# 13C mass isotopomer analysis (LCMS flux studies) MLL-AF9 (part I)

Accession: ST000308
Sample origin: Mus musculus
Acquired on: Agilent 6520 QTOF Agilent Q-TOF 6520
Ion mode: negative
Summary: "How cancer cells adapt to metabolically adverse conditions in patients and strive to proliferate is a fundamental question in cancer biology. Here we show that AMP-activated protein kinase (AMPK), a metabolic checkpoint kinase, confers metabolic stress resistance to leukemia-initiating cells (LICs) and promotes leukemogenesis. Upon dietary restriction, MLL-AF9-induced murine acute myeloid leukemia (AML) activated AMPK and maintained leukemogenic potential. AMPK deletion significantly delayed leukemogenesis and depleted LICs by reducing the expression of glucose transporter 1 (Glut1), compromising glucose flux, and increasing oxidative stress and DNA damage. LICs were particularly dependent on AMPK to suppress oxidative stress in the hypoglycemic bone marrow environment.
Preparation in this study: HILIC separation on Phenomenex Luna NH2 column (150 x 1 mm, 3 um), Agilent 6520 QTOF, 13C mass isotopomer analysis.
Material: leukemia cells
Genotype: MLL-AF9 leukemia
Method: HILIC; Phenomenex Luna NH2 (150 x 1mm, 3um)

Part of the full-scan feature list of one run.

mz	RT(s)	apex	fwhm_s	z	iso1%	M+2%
951.217	1804	1.2e3	62	-	-	-
199.169	1809	1.4e3	116	-	-	-
791.554	1811	2.5e3	66	-	-	-
1101.333	1812	2.0e3	34	1	75	73
780.471	1812	1.6e3	11	-	-	-
445.229	1812	1.5e3	26	-	-	-
1041.246	1812	1.4e3	61	1	89	-
593.257	1812	1.4e3	36	1	49	61
527.316	1812	1.2e3	8	-	-	-
303.233	1813	1.3e3	11	-	-	-
331.098	1813	1.3e3	9	-	-	-
517.145	1813	1.2e3	11	-	-	-
211.078	1814	1.6e3	77	-	-	-
211.080	1815	1.3e3	10	-	-	-
227.200	1817	1.5e3	125	-	-	-
441.258	1818	2.1e3	19	-	-	-
850.605	1818	1.6e3	16	-	-	-
852.511	1819	1.5e3	68	-	-	-
949.217	1820	1.2e3	75	1	80	-
466.150	1821	2.5e3	27	-	-	-
444.242	1821	1.2e3	20	-	-	-
598.539	1822	2.0e3	125	-	-	-
780.472	1822	1.5e3	25	1	51	-
504.098	1824	1.2e3	69	-	-	-
751.533	1825	1.2e3	28	-	-	-
444.238	1825	1.2e3	8	-	-	-
892.252	1827	3.0e3	76	1	53	-
271.152	1827	1.3e3	33	-	-	-
852.523	1828	1.2e3	5	-	-	-
868.605	1829	1.6e3	45	-	-	-
261.056	1829	1.3e3	80	-	-	-
675.501	1830	1.4e3	32	-	-	-
236.175	1832	1.4e3	24	-	-	-
443.241	1833	2.4e3	8	-	-	-
864.604	1833	1.5e3	19	1	66	-
857.267	1833	1.3e3	33	-	-	-
905.302	1834	2.0e3	47	1	60	-
586.521	1834	1.5e3	53	-	-	-
195.809	1834	1.4e3	19	-	-	-
903.303	1835	2.5e3	45	-	-	-
